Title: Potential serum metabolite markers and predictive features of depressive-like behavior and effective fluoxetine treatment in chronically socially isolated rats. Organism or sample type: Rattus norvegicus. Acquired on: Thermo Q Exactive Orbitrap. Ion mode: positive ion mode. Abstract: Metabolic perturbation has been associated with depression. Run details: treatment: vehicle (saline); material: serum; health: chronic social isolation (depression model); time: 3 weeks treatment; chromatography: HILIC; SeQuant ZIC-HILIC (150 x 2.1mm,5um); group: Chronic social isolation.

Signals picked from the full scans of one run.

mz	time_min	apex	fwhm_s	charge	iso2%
198.0038	15.16	3.0e4	112	-	-
184.0564	15.16	2.9e4	59	-	-
224.0648	15.16	1.9e4	63	-	-
165.0671	15.21	4.9e4	53	-	-
240.1697	15.21	4.6e4	13	-	-
211.0559	15.21	2.9e4	63	-	-
329.3233	15.21	1.9e4	109	-	-
192.0614	15.27	6.9e5	59	1	14
225.1228	15.27	3.1e5	20	-	-
60.0446	15.27	2.6e5	66	-	-
317.1810	15.27	1.8e5	16	-	-
219.1334	15.27	1.5e5	13	-	-
83.0801	15.27	4.3e4	83	-	-
106.0860	15.27	2.6e4	158	-	-
96.0572	15.27	2.5e4	106	-	-
92.0367	15.27	2.3e4	73	-	-
208.0745	15.27	2.0e4	33	-	-
546.3510	15.27	1.9e4	36	-	-
130.0860	15.32	8.1e5	40	-	-
114.0660	15.32	5.6e5	26	-	-
123.0401	15.32	5.1e5	26	-	-
141.1132	15.32	4.2e5	23	-	-
210.1207	15.32	2.9e5	16	-	-
216.1450	15.32	2.8e5	13	-	-
241.0304	15.32	2.7e5	13	-	-
249.0445	15.32	2.0e5	16	-	-
279.6853	15.32	1.8e5	13	2	-
223.9879	15.32	1.3e5	182	-	-
239.1383	15.32	1.3e5	13	-	-
245.0374	15.32	1.2e5	13	-	-
188.1459	15.32	1.1e5	16	-	-
206.0769	15.32	1.0e5	53	-	-
223.0743	15.32	9.7e4	13	-	-
108.5761	15.32	8.5e4	16	-	-
232.1026	15.32	7.6e4	13	-	-
166.0541	15.32	4.7e4	40	-	-
171.1124	15.32	3.7e4	23	-	-
211.0672	15.32	2.7e4	59	-	-
388.3408	15.32	2.6e4	138	-	-
167.0892	15.32	2.4e4	116	-	-
82.0132	15.32	2.3e4	36	-	-
196.1531	15.38	8.9e5	13	-	-
143.1176	15.38	6.5e5	16	-	-
203.1386	15.38	3.7e5	17	-	-
285.1185	15.38	2.4e5	13	-	-
189.0462	15.38	4.9e4	96	-	-
238.1149	15.38	2.7e4	116	-	-
133.0315	15.38	2.6e4	109	-	-
162.0910	15.38	2.1e4	43	-	-
189.1343	15.43	7.2e5	13	-	-
216.1701	15.43	3.3e4	13	-	-
94.5458	15.43	2.0e4	56	-	-
64.0159	15.49	1.1e6	43	-	-
165.0506	15.49	8.3e5	27	-	-
168.0764	15.49	1.7e5	33	-	-
259.1393	15.49	1.3e5	13	-	-
170.0407	15.49	1.1e5	63	-	-
215.1133	15.49	8.6e4	13	-	-
232.1649	15.49	6.2e4	13	-	-
260.1962	15.49	4.1e4	20	-	-
192.1015	15.49	2.7e4	132	-	-
177.0462	15.49	2.1e4	46	-	-
208.1328	15.49	2.1e4	27	-	-
172.0576	15.49	2.1e4	50	-	-
72.0443	15.49	2.0e4	92	-	-
166.1223	15.49	1.9e4	40	-	-
140.0815	15.49	1.8e4	43	-	-
144.9819	15.54	7.2e5	40	-	-
288.2021	15.54	4.7e5	13	-	-
82.0480	15.54	2.5e5	125	-	-
202.1545	15.54	1.0e5	17	-	-
83.0521	15.54	8.1e4	33	-	-
83.0682	15.54	7.2e4	40	-	-
286.1752	15.60	2.6e5	33	1	-
175.1438	15.60	1.3e5	13	-	-
250.1770	15.60	6.3e4	106	-	-
159.1125	15.60	4.1e4	106	-	-
268.1259	15.60	3.0e4	13	-	-
198.1233	15.60	2.9e4	13	-	-
222.0218	15.60	2.7e4	66	-	-
145.0968	15.60	2.0e4	23	-	-
246.1441	15.65	3.5e5	20	-	-
304.1607	15.71	3.4e5	13	-	-
210.1208	15.71	1.7e5	17	-	-
129.1020	15.76	2.2e5	20	-	-
170.1283	15.76	1.4e5	16	-	-
171.1124	15.76	7.6e4	16	-	-
153.1018	15.76	6.5e4	20	-	-
211.1158	15.76	5.5e4	20	-	-
190.1312	15.76	4.1e4	13	-	-
203.1385	15.82	8.3e5	13	-	-
84.0806	15.82	8.0e5	73	-	-
114.0660	15.82	5.3e5	69	-	-
74.0599	15.82	4.6e5	83	-	-
60.0446	15.82	2.4e5	30	-	-
70.0651	15.82	1.8e5	53	-	-
151.0962	15.82	1.6e5	135	-	-
110.0599	15.82	1.0e5	175	-	-
83.0521	15.82	1.0e5	20	-	-
164.9202	15.82	9.0e4	20	-	-
205.1541	15.82	7.9e4	13	-	-
142.9382	15.82	7.2e4	16	-	-
232.1284	15.82	6.8e4	20	-	-
148.0965	15.82	4.9e4	240	-	-
168.0651	15.82	3.8e4	66	-	-
183.9647	15.82	3.6e4	13	-	-
140.1067	15.82	3.5e4	53	-	-
294.2265	15.82	2.9e4	162	-	-
145.1050	15.82	2.6e4	139	-	-
188.0914	15.82	2.4e4	99	-	-
109.0714	15.82	2.1e4	79	-	-
171.0953	15.87	1.1e6	16	1	-
299.1339	15.87	1.9e5	13	-	-
170.0837	15.87	8.6e4	10	-	-
205.1177	15.87	8.1e4	13	-	-
272.1597	15.87	7.3e4	23	-	-
170.0812	15.87	4.2e4	23	-	-
262.8869	15.87	3.8e4	13	-	-
124.0821	15.87	2.8e4	49	-	-
170.1171	15.87	2.7e4	119	-	-
118.1224	15.87	2.2e4	30	-	-
383.3300	15.87	2.0e4	39	-	-
276.1546	15.93	9.4e5	13	1	-
192.0739	15.93	5.3e5	16	-	-
109.0758	15.93	1.9e5	16	-	-
171.0896	15.93	1.4e5	16	-	-
204.1338	15.93	1.1e5	13	-	-
214.0558	15.93	1.1e5	13	-	-
126.1023	15.93	9.7e4	16	-	-
170.0997	15.93	9.2e4	13	-	-
144.1127	15.93	5.4e4	16	-	-
238.0672	15.93	2.8e4	30	-	-
298.1364	15.98	7.6e4	13	-	-
83.0804	15.98	5.1e4	92	-	-
208.1803	15.98	4.7e4	13	-	-
93.0443	16.04	6.0e4	36	-	-
760.5815	16.04	2.0e4	13	-	-
81.0472	16.09	4.4e4	109	-	-
196.1052	16.09	3.1e4	16	-	-
137.0707	16.09	2.9e4	132	-	-
197.1281	16.09	2.3e4	23	-	-
149.0228	16.09	2.0e4	26	-	-
165.1014	16.09	1.9e4	26	-	-
116.0704	16.15	1.2e6	33	-	-
157.0734	16.15	1.2e6	10	1	-
164.0842	16.15	9.6e5	16	-	-
84.0806	16.15	8.8e5	33	-	-
93.0445	16.15	7.7e5	10	-	-
84.0572	16.15	5.5e5	135	-	-
311.1451	16.15	5.2e5	13	-	-
158.0805	16.15	4.5e5	16	-	-
164.0905	16.15	4.1e5	16	-	-
111.0550	16.15	3.6e5	16	-	-
111.0681	16.15	3.1e5	13	-	-
117.0755	16.15	2.8e5	16	-	-
112.0866	16.15	2.3e5	16	-	-
333.1269	16.15	2.0e5	16	-	-
82.0519	16.15	1.9e5	16	-	-
138.0658	16.15	1.4e5	16	-	-
139.0498	16.15	1.4e5	13	-	-
158.0832	16.15	1.4e5	13	-	-
256.0006	16.15	1.4e5	16	-	-
117.0818	16.15	1.3e5	13	-	-
282.1551	16.15	1.3e5	13	-	-
224.0511	16.15	1.2e5	13	-	-
107.0602	16.15	8.3e4	16	-	-
167.0918	16.15	8.1e4	16	-	-
365.0642	16.15	7.9e4	13	-	-
377.0912	16.15	7.0e4	16	-	-
134.0709	16.15	5.8e4	16	-	-
83.0396	16.15	5.7e4	23	-	-
139.0863	16.15	5.7e4	23	-	-
355.1087	16.15	5.6e4	13	-	-
333.1146	16.15	5.0e4	13	-	-
126.0183	16.15	4.6e4	627	-	-
179.0554	16.15	4.5e4	10	-	-
194.0321	16.15	4.3e4	13	-	-
520.5070	16.15	3.8e4	277	-	-
113.1070	16.15	3.6e4	26	-	-
121.0393	16.15	3.5e4	13	-	-
355.0965	16.15	3.1e4	16	-	-
270.0163	16.15	2.8e4	26	-	-
151.0304	16.15	2.8e4	79	-	-
105.0445	16.15	2.4e4	46	-	-
134.0809	16.15	2.0e4	115	-	-
187.0694	16.20	5.0e5	16	-	-
130.1588	16.20	5.0e5	56	-	-
141.1132	16.20	3.4e5	30	-	-
79.0289	16.20	2.4e5	20	-	-
160.0965	16.20	2.3e5	251	-	-
69.0447	16.20	1.3e5	891	-	-
218.1493	16.20	9.6e4	16	-	-
110.0784	16.20	3.5e4	23	-	-
215.1248	16.20	3.3e4	214	-	-
182.0089	16.20	3.0e4	109	-	-
122.0598	16.20	2.1e4	237	-	-
221.0915	16.20	2.1e4	39	-	-
166.0972	16.20	2.0e4	26	-	-
200.0402	16.26	4.8e5	23	-	-
182.1393	16.26	4.5e4	16	-	-
